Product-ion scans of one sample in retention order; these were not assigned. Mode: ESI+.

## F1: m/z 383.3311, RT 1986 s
# intense, >33%
383.326
# moderate, 8-33%
365.296
# faint, <8%
327.051 / 323.185 / 253.107 / 247.226 / 295.094 / 163.096 / 325.178 / 271.237

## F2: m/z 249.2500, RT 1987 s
# intense, >33%
132.142
# moderate, 8-33%
118.136 / 231.119
# faint, <8%
189.138 / 207.096 / 203.192 / 191.202 / 221.211 / 232.147

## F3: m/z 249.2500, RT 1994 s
# intense, >33%
132.108
# moderate, 8-33%
118.099 / 231.117
# faint, <8%
207.085 / 203.184 / 189.119 / 213.186 / 191.084

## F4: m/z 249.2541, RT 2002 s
# intense, >33%
132.119
# moderate, 8-33%
118.114 / 231.140
# faint, <8%
189.076 / 207.091 / 203.223 / 205.081 / 232.165 / 191.144

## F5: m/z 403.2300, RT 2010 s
# intense, >33%
283.288
# moderate, 8-33%
329.101 / 284.278 / 385.302
# faint, <8%
343.084 / 384.303 / 361.214 / 386.244 / 345.187 / 255.165

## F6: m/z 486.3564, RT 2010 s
# intense, >33%
311.297 / 283.265 / 329.174 / 318.915 / 309.095 / 218.068 / 114.998 / 201.220 / 230.992 / 323.171

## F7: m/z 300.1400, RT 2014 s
# intense, >33%
300.141
# moderate, 8-33%
283.151 / 282.145 / 199.077 / 240.105 / 200.149
# faint, <8%
254.192 / 256.285 / 258.122 / 259.031

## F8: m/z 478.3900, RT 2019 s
# intense, >33%
461.262 / 460.359 / 419.196 / 418.227
# moderate, 8-33%
421.221 / 443.307 / 459.410 / 393.058 / 420.271 / 442.322

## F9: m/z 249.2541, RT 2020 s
# intense, >33%
132.134
# moderate, 8-33%
118.132 / 231.130
# faint, <8%
189.130 / 203.202 / 207.055 / 191.139 / 213.169 / 187.028 / 205.025

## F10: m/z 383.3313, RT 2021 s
# intense, >33%
365.230
# moderate, 8-33%
323.194 / 327.090 / 253.134 / 295.104 / 163.151 / 247.276 / 301.244 / 157.098 / 366.150

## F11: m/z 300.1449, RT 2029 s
# intense, >33%
283.167 / 282.275 / 199.142
# moderate, 8-33%
200.041 / 240.152 / 254.281 / 265.205 / 272.201 / 226.239 / 257.270

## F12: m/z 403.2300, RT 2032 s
# intense, >33%
283.258
# moderate, 8-33%
329.110 / 284.269 / 385.244
# faint, <8%
384.420 / 343.153 / 386.195 / 361.245 / 367.230 / 273.155

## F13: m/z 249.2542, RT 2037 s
# intense, >33%
132.114
# moderate, 8-33%
118.117 / 231.119
# faint, <8%
189.080 / 203.161 / 191.021 / 207.133 / 221.187

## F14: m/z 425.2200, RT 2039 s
# intense, >33%
365.161 / 407.296
# moderate, 8-33%
408.303 / 406.473 / 367.155 / 295.142 / 337.094 / 311.044
# faint, <8%
389.241 / 281.265

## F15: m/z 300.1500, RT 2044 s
# intense, >33%
283.149 / 282.203 / 199.108 / 240.169
# moderate, 8-33%
200.103 / 241.109 / 264.208 / 258.287 / 254.252 / 243.282

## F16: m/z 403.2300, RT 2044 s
# intense, >33%
283.264
# moderate, 8-33%
284.268
# faint, <8%
384.230 / 385.233

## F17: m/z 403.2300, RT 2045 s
# intense, >33%
283.320
# moderate, 8-33%
329.155 / 284.248 / 385.280
# faint, <8%
343.163 / 384.405 / 386.336 / 273.124 / 361.321 / 357.229

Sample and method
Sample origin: Homo sapiens
Instrument: LTQ Velos ETD
This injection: clinical group: reference population, no known metabolic disease; method: LC-MS/MS lipidomics positive mode; material: blood plasma
Dataset: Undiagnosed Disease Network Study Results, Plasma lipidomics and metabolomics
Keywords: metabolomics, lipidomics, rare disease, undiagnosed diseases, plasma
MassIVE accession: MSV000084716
